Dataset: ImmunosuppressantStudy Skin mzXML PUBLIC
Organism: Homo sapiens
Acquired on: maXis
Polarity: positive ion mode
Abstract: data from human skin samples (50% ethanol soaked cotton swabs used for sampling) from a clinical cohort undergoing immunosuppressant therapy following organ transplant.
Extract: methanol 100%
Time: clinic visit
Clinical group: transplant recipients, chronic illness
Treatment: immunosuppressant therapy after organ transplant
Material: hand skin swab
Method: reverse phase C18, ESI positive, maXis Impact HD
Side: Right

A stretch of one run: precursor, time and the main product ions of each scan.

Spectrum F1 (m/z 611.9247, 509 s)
115.1131[0.022]
117.0905[0.013]
173.1545[0.036]
311.2197[0.011]
369.2638[0.012]
371.2394[0.014]
387.2704[0.013]
429.2813[0.014]
505.3351[0.011]
611.9253[1.000]

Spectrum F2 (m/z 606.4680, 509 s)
115.1120[0.424]
117.0923[0.484]
173.1535[1.000]
231.1960[0.335]
233.1732[0.236]
311.2200[0.272]
369.2613[0.154]
371.2410[0.222]
429.2797[0.218]
445.3104[0.155]

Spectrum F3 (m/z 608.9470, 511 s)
115.1120[0.482]
117.0913[0.374]
173.1532[1.000]
174.1586[0.224]
175.1326[0.203]
231.1958[0.460]
311.2203[0.247]
369.2609[0.254]
429.2806[0.267]
487.3236[0.248]

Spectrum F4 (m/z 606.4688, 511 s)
115.1126[0.515]
117.0911[0.519]
173.1533[1.000]
175.1326[0.300]
231.1950[0.373]
233.1732[0.228]
369.2602[0.211]
371.2418[0.276]
427.3034[0.193]
429.2840[0.256]

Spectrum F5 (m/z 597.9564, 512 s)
115.1122[0.307]
117.0911[0.373]
173.1533[1.000]
231.1963[0.171]
233.1758[0.331]
311.2188[0.217]
345.2032[0.149]
369.2631[0.179]
371.2411[0.277]
485.3413[0.149]

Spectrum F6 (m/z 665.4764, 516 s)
115.1113[0.270]
117.0910[0.217]
173.1535[0.157]
209.1142[0.162]
231.1935[0.132]
369.2581[0.144]
407.2379[0.219]
429.2838[0.234]
662.4709[0.175]
663.4814[1.000]

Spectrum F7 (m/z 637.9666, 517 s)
115.1113[0.427]
117.0911[0.504]
173.1538[1.000]
231.1946[0.272]
311.2164[0.231]
429.2811[0.215]
487.3242[0.221]
503.3605[0.218]
635.4471[0.262]
636.4565[0.271]

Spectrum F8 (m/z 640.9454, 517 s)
115.1117[0.030]
117.0908[0.017]
173.1536[0.054]
231.1965[0.019]
311.2188[0.022]
369.2584[0.017]
371.2411[0.038]
429.2805[0.018]
487.3265[0.017]
640.9467[1.000]

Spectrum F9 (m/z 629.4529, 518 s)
115.1120[0.682]
117.0927[0.794]
173.1534[1.000]
231.1959[0.335]
233.1775[0.362]
311.2193[0.386]
369.2634[0.303]
371.2373[0.293]
429.2775[0.411]
627.4568[0.337]

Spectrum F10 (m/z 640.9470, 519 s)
115.1119[0.018]
117.0917[0.008]
173.1539[0.039]
231.1956[0.011]
369.2588[0.014]
371.2408[0.008]
427.3034[0.013]
429.2828[0.010]
621.4174[0.009]
640.9463[1.000]

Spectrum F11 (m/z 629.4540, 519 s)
115.1109[0.318]
117.0913[0.352]
173.1541[1.000]
233.1753[0.192]
311.2200[0.194]
369.2597[0.247]
371.2422[0.203]
429.2834[0.228]
487.3229[0.196]
629.4517[0.185]

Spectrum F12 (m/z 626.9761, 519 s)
115.1125[0.366]
117.0922[0.938]
173.1534[1.000]
231.1961[0.322]
233.1773[0.249]
311.2199[0.277]
369.2589[0.208]
371.2390[0.282]
429.2856[0.326]
487.3251[0.231]

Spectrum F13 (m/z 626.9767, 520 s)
115.1131[0.670]
117.0912[0.622]
173.1540[1.000]
231.1952[0.291]
233.1742[0.332]
311.2194[0.317]
369.2595[0.310]
371.2379[0.342]
427.3008[0.240]
429.2838[0.265]

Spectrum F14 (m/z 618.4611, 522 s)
117.0931[0.344]
333.1667[1.000]
334.1693[0.242]
335.1840[0.328]
347.2181[0.217]
363.2128[0.521]
364.2264[0.303]
540.0158[0.238]
615.4349[0.299]
616.4268[0.316]

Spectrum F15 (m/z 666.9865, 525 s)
115.1115[0.328]
117.0908[0.356]
173.1546[1.000]
231.1956[0.394]
311.2163[0.321]
371.2345[0.272]
387.2690[0.274]
429.2792[0.217]
664.4675[0.252]
664.4784[0.235]

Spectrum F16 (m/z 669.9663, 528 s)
115.1120[0.019]
117.0927[0.011]
173.1542[0.042]
231.1941[0.012]
311.2177[0.010]
369.2612[0.015]
371.2412[0.010]
429.2830[0.011]
667.1224[0.010]
669.9664[1.000]

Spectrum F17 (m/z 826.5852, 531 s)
117.0909[0.715]
177.1201[0.474]
215.1433[0.438]
321.2468[0.445]
491.3730[0.774]
492.3725[0.394]
531.3641[1.000]
532.3674[0.409]
823.5869[0.518]
824.5588[0.621]

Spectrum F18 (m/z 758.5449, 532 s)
111.1180[0.087]
133.0845[0.075]
311.2884[0.081]
401.2343[0.169]
501.2771[0.136]
755.5790[0.097]
756.5027[0.111]
756.5548[0.087]
756.9987[0.135]
758.5435[1.000]

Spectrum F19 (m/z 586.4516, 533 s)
301.1397[0.267]
303.1620[0.213]
315.1515[0.189]
317.1710[0.321]
329.2100[0.224]
397.3475[0.609]
398.3497[0.366]
411.3596[1.000]
412.3639[0.348]
583.4323[0.186]

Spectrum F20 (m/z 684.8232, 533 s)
115.1112[0.604]
117.0914[0.744]
173.1540[0.980]
231.1953[1.000]
233.1780[0.477]
313.1972[0.480]
401.2298[0.744]
429.2746[0.445]
503.3528[0.435]
679.4603[0.656]

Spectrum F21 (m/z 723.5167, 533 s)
115.1119[0.316]
117.0937[0.333]
173.1533[1.000]
174.1588[0.252]
175.1342[0.286]
231.1957[0.503]
233.1742[0.254]
427.3029[0.249]
720.5046[0.266]
721.5038[0.390]

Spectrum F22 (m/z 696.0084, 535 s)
115.1123[0.373]
117.0925[0.421]
173.1537[1.000]
231.1956[0.472]
233.1761[0.354]
311.2209[0.287]
371.2405[0.354]
429.2798[0.306]
693.4891[0.430]
694.4937[0.250]

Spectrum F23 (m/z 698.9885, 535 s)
115.1127[0.020]
117.0939[0.025]
173.1541[0.072]
174.1568[0.016]
231.1960[0.035]
371.2405[0.019]
417.2276[0.019]
429.2841[0.032]
445.3130[0.021]
698.9889[1.000]

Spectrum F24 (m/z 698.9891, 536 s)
115.1130[0.023]
117.0912[0.017]
173.1545[0.049]
231.1946[0.014]
369.2634[0.012]
371.2407[0.017]
387.2714[0.011]
429.2845[0.017]
487.3238[0.014]
698.9901[1.000]

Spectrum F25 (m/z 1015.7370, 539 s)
115.1118[0.412]
117.0925[0.389]
173.1531[1.000]
174.1561[0.192]
175.1333[0.293]
185.1339[0.255]
231.1940[0.542]
233.1737[0.219]
243.1757[0.193]
1015.7358[0.259]

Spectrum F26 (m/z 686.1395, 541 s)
115.1114[0.266]
117.0913[0.199]
173.1538[0.574]
231.1946[0.284]
233.1732[0.181]
369.2595[0.116]
371.2411[0.129]
401.2301[0.196]
429.2772[0.215]
686.1392[1.000]

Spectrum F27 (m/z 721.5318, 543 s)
115.1118[0.268]
117.0922[0.279]
173.1532[1.000]
175.1311[0.135]
231.1943[0.185]
233.1720[0.227]
369.2621[0.126]
371.2421[0.215]
387.2676[0.131]
719.5046[0.227]

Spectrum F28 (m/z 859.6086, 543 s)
117.0913[1.000]
409.2644[0.632]
409.7681[0.732]
438.2889[0.580]
447.2938[0.700]
467.3093[0.577]
496.8300[0.600]
505.3344[0.703]
737.4996[0.600]
795.5440[0.662]

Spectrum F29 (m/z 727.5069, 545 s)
173.1531[0.069]
231.1948[0.041]
311.2952[0.021]
371.2396[0.023]
429.2805[0.024]
724.8361[0.044]
725.1680[0.081]
725.5058[0.068]
725.8407[0.037]
727.5078[1.000]

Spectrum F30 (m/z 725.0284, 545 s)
115.1117[0.446]
117.0918[0.269]
173.1534[1.000]
175.1329[0.133]
214.1557[0.232]
231.1945[0.332]
311.2170[0.122]
371.2400[0.178]
429.2792[0.155]
487.3237[0.130]

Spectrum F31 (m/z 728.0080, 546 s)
115.1118[0.028]
117.0913[0.018]
173.1537[0.061]
231.1939[0.022]
371.2412[0.020]
429.2795[0.019]
724.8354[0.032]
725.1670[0.042]
725.5019[0.030]
728.0081[1.000]

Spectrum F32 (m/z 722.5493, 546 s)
115.1127[0.369]
117.0912[0.192]
173.1535[1.000]
175.1325[0.154]
231.1944[0.344]
233.1736[0.232]
289.2352[0.106]
369.2610[0.122]
371.2404[0.120]
429.2805[0.140]

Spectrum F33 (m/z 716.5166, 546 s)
115.1117[0.615]
117.0914[0.410]
173.1539[1.000]
174.1582[0.176]
175.1326[0.208]
231.1947[0.368]
233.1754[0.226]
311.2181[0.264]
369.2594[0.227]
429.2778[0.265]

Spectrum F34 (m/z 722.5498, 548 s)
115.1120[0.369]
117.0910[0.246]
173.1534[1.000]
175.1335[0.130]
231.1953[0.319]
233.1733[0.210]
369.2596[0.113]
371.2383[0.151]
427.3004[0.108]
429.2799[0.155]

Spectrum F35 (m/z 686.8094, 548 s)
117.0922[0.059]
173.1533[0.267]
214.1514[0.064]
231.1966[0.088]
311.2188[0.080]
313.1981[0.066]
369.2567[0.073]
371.2376[0.108]
429.2762[0.113]
686.8074[1.000]

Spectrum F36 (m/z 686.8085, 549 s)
115.1120[0.140]
173.1540[0.407]
231.1937[0.105]
313.1986[0.105]
371.2392[0.128]
379.2534[0.099]
401.2285[0.142]
429.2819[0.090]
679.4523[0.091]
686.8091[1.000]

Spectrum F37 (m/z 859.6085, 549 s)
117.0916[0.709]
233.1746[0.836]
438.2868[0.740]
447.2936[0.797]
467.3073[0.730]
505.3331[0.913]
621.4151[0.721]
679.4559[0.915]
737.5002[0.724]
853.5835[1.000]

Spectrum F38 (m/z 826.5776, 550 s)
227.2011[0.488]
255.2311[0.939]
319.1811[0.163]
822.2361[0.214]
822.5639[0.534]
822.9017[1.000]
823.2281[0.782]
823.5718[0.345]
823.8939[0.167]
826.5847[0.167]

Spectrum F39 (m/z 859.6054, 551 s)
117.0917[1.000]
186.1239[0.875]
233.1745[0.942]
389.2511[0.881]
438.2841[0.875]
447.2920[0.950]
496.3329[0.966]
525.3483[0.857]
621.4147[0.823]
737.5017[0.839]

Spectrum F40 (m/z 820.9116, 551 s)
117.0911[0.633]
233.1728[0.764]
438.2875[0.758]
447.2924[1.000]
467.3069[0.667]
496.3288[0.717]
563.3761[0.792]
679.4573[0.879]
737.4975[0.922]
795.5471[0.721]

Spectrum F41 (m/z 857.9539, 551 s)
117.0913[0.801]
175.1327[0.861]
233.1747[0.878]
438.2867[0.633]
447.2918[1.000]
496.3293[0.799]
505.3340[0.978]
525.3496[0.715]
583.3901[0.739]
853.5786[0.825]

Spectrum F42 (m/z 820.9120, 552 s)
115.0746[0.601]
117.0921[0.684]
389.2506[0.637]
438.2882[0.647]
447.2920[1.000]
467.3074[0.619]
525.3483[0.601]
563.3737[0.663]
621.4212[0.859]
737.5023[0.653]

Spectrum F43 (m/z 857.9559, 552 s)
175.1329[0.941]
233.1739[0.699]
447.2926[0.875]
467.3083[1.000]
496.8264[0.707]
525.3514[0.787]
554.3684[0.682]
621.4161[0.699]
679.4561[0.925]
795.5397[0.868]

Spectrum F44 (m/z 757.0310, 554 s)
115.1132[0.064]
117.0906[0.027]
173.1543[0.095]
231.1962[0.049]
311.2179[0.027]
429.2848[0.029]
487.3247[0.027]
503.3491[0.022]
755.5269[0.043]
757.0314[1.000]

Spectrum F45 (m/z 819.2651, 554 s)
117.0911[0.596]
175.1337[0.667]
233.1758[0.791]
389.2527[0.590]
409.2679[0.626]
438.2892[0.674]
447.2939[1.000]
467.3094[0.766]
505.3357[0.739]
795.5419[0.889]

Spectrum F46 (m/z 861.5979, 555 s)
380.2461[0.249]
409.2665[0.254]
438.2873[0.257]
447.2949[0.200]
467.3106[0.360]
496.3301[0.202]
554.3715[0.295]
583.3936[0.202]
795.5420[0.270]
861.5967[1.000]

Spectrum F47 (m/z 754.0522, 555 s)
115.1124[0.478]
117.0911[0.272]
173.1539[1.000]
174.1567[0.211]
175.1342[0.169]
214.1537[0.173]
231.1954[0.440]
289.2420[0.165]
369.2616[0.166]
429.2852[0.196]

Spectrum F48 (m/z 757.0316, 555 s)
115.1125[0.028]
117.0922[0.023]
173.1540[0.068]
185.1357[0.018]
214.1565[0.018]
231.1952[0.029]
369.2628[0.018]
371.2430[0.022]
429.2816[0.019]
757.0324[1.000]

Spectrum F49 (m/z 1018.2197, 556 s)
115.1133[0.130]
173.1541[0.303]
174.1591[0.084]
214.1570[0.106]
231.1951[0.153]
371.2386[0.082]
1015.2481[0.090]
1015.7438[0.138]
1016.2413[0.086]
1018.2204[1.000]

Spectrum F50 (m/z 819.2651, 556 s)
175.1336[0.615]
233.1758[0.686]
389.2521[0.744]
409.2670[0.757]
438.2875[0.748]
447.2946[0.792]
467.3083[1.000]
496.3324[0.673]
505.3347[0.613]
563.3792[0.764]

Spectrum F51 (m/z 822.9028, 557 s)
409.2679[0.249]
438.2891[0.282]
447.2923[0.286]
467.3088[0.297]
496.3303[0.360]
525.3505[0.306]
583.3937[0.233]
737.5033[0.277]
795.5468[0.308]
822.9027[1.000]

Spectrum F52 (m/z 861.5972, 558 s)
409.2682[0.221]
438.2870[0.318]
496.3315[0.372]
525.3525[0.321]
554.3737[0.270]
583.3934[0.227]
612.4137[0.263]
679.4628[0.227]
795.5465[0.226]
861.5960[1.000]

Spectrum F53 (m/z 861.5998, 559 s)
409.2692[0.290]
438.2874[0.336]
467.3092[0.315]
496.3315[0.410]
505.3359[0.277]
525.3538[0.312]
554.3731[0.320]
554.8703[0.262]
795.5468[0.277]
861.5991[1.000]

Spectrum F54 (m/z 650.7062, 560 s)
389.2508[0.371]
409.7701[0.288]
447.2921[0.708]
467.3074[0.271]
505.3308[0.400]
554.3790[0.267]
647.4854[0.354]
648.1069[0.669]
648.4418[1.000]
648.7765[0.671]

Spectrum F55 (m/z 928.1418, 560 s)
87.0453[1.000]
89.0625[0.174]
133.0852[0.295]
145.0861[0.206]
157.1211[0.176]
203.1281[0.216]
258.1598[0.174]
925.7108[0.258]
926.6296[0.179]
928.1367[0.174]

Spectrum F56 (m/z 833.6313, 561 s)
117.0890[0.024]
133.0864[0.018]
177.1099[0.035]
299.0661[0.018]
757.0289[0.023]
763.5690[0.018]
829.5703[0.023]
830.5804[0.032]
831.6024[0.099]
833.6332[1.000]

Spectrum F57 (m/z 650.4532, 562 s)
409.2643[0.283]
438.2863[0.567]
447.2921[0.611]
505.3434[0.396]
525.3484[0.575]
563.3748[0.306]
612.4106[0.272]
648.1046[1.000]
648.4374[0.916]
648.7764[0.312]

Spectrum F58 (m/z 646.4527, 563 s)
361.2316[0.702]
363.2101[0.489]
409.2667[0.582]
438.2859[0.539]
447.2932[0.474]
496.8322[0.443]
505.3309[0.659]
563.3765[0.748]
621.4175[1.000]
644.4580[0.418]

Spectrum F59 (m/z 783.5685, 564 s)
115.1125[0.285]
117.0930[0.363]
173.1535[1.000]
214.1505[0.243]
231.1954[0.377]
232.1942[0.222]
387.2692[0.231]
429.2774[0.262]
487.3227[0.208]
501.2845[0.208]

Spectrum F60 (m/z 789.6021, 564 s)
531.3301[0.083]
533.3558[0.078]
785.5472[0.537]
785.9589[0.093]
786.0482[0.783]
786.5513[1.000]
787.0518[0.539]
787.5623[0.502]
788.0551[0.069]
789.5989[0.617]
